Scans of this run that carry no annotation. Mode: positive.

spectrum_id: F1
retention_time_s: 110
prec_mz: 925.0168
mz_array: [789.996, 922.011, 923.009]
intensity_array: [6, 100, 40]

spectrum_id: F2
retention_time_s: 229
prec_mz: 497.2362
mz_array: [437.233, 438.244, 439.242, 495.242, 497.240]
intensity_array: [30, 5, 6, 100, 21]

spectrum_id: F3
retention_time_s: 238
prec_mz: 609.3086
mz_array: [609.308]
intensity_array: [100]

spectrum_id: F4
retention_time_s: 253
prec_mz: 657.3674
mz_array: [657.366]
intensity_array: [100]

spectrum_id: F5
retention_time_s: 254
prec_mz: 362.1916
mz_array: [227.063, 245.072, 263.078, 319.109, 360.191, 362.189]
intensity_array: [13, 12, 15, 21, 14, 100]

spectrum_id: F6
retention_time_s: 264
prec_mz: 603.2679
mz_array: [227.061, 228.061, 245.069, 246.074, 263.080, 264.083, 415.165, 416.164, 417.171]
intensity_array: [32, 8, 51, 9, 35, 7, 100, 29, 5]

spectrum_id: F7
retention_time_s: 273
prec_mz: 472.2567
mz_array: [133.088, 177.111, 469.253, 469.746, 472.257]
intensity_array: [6, 6, 6, 10, 100]

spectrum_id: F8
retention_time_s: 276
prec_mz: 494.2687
mz_array: [144.078, 166.091, 491.264, 492.386, 494.269]
intensity_array: [5, 5, 6, 7, 100]

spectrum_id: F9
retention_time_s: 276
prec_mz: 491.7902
mz_array: [133.087, 166.087, 177.112, 284.143]
intensity_array: [100, 46, 52, 50]

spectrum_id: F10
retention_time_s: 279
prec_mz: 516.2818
mz_array: [133.086, 144.079, 177.112, 513.276, 513.781, 516.282]
intensity_array: [6, 5, 6, 7, 6, 100]

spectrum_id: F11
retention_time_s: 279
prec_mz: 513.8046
mz_array: [133.085, 144.075, 166.089, 177.111, 221.139, 233.070]
intensity_array: [75, 88, 49, 100, 48, 48]

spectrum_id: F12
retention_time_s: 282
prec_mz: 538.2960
mz_array: [133.084, 144.077, 177.111, 535.293, 535.785, 538.296]
intensity_array: [6, 4, 6, 4, 7, 100]

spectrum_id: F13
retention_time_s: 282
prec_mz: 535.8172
mz_array: [133.086, 144.076, 166.092, 177.114]
intensity_array: [47, 62, 73, 100]

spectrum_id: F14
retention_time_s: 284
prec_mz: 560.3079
mz_array: [133.085, 188.102, 557.309, 557.803, 560.309]
intensity_array: [9, 6, 6, 6, 100]

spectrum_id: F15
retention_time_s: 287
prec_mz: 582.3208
mz_array: [133.083, 144.076, 177.112, 579.821, 582.324]
intensity_array: [4, 5, 13, 6, 100]

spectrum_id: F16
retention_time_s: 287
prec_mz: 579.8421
mz_array: [133.085, 144.075, 177.110, 221.138]
intensity_array: [55, 42, 100, 38]

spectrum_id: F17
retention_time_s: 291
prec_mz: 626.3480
mz_array: [133.085, 623.342, 623.847, 626.350]
intensity_array: [5, 6, 9, 100]

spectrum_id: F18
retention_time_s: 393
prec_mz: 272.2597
mz_array: [104.071, 272.258]
intensity_array: [14, 100]

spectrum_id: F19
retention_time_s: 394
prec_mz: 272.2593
mz_array: [104.070, 272.259]
intensity_array: [26, 100]

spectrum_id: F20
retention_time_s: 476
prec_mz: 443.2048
mz_array: [142.937, 363.246, 437.172, 443.206]
intensity_array: [23, 6, 5, 100]

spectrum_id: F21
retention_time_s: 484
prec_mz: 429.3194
mz_array: [113.069, 156.076, 282.278, 322.311, 323.319, 427.391, 429.319]
intensity_array: [6, 4, 9, 4, 3, 10, 100]

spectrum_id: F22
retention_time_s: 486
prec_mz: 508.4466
mz_array: [268.299, 295.312, 429.319, 430.323, 431.323, 444.157, 506.438, 508.448]
intensity_array: [5, 6, 100, 31, 10, 4, 4, 20]

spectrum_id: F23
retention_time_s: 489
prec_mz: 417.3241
mz_array: [136.923, 154.931, 325.324, 333.145, 373.290, 381.350, 417.324]
intensity_array: [3, 3, 4, 2, 2, 2, 100]

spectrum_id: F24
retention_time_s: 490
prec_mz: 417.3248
mz_array: [136.922, 154.932, 172.941, 283.268, 369.156, 381.348, 417.324]
intensity_array: [4, 4, 3, 2, 3, 3, 100]

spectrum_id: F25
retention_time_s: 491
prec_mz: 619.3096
mz_array: [319.225, 499.361, 500.356, 539.359, 617.377, 619.311]
intensity_array: [1, 6, 3, 1, 2, 100]

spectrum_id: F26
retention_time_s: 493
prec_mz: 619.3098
mz_array: [133.084, 177.111, 239.087, 499.361, 500.362, 539.350, 617.358, 619.310]
intensity_array: [2, 1, 2, 7, 2, 3, 3, 100]

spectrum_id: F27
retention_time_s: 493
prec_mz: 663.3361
mz_array: [133.086, 543.389, 583.386, 663.337]
intensity_array: [2, 6, 1, 100]

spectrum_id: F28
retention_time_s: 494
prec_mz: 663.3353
mz_array: [543.389, 544.386, 564.424, 663.337]
intensity_array: [5, 2, 2, 100]

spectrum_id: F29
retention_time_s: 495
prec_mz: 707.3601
mz_array: [587.416, 588.420, 605.415, 607.431, 705.413, 707.361]
intensity_array: [3, 3, 3, 4, 2, 100]

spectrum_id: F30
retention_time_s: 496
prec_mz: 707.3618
mz_array: [587.411, 605.424, 606.428, 607.431, 705.436, 707.361]
intensity_array: [6, 3, 3, 4, 2, 100]

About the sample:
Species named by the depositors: Homo sapiens
Acquired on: maXis
Run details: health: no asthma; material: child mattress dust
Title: Mattress Dust
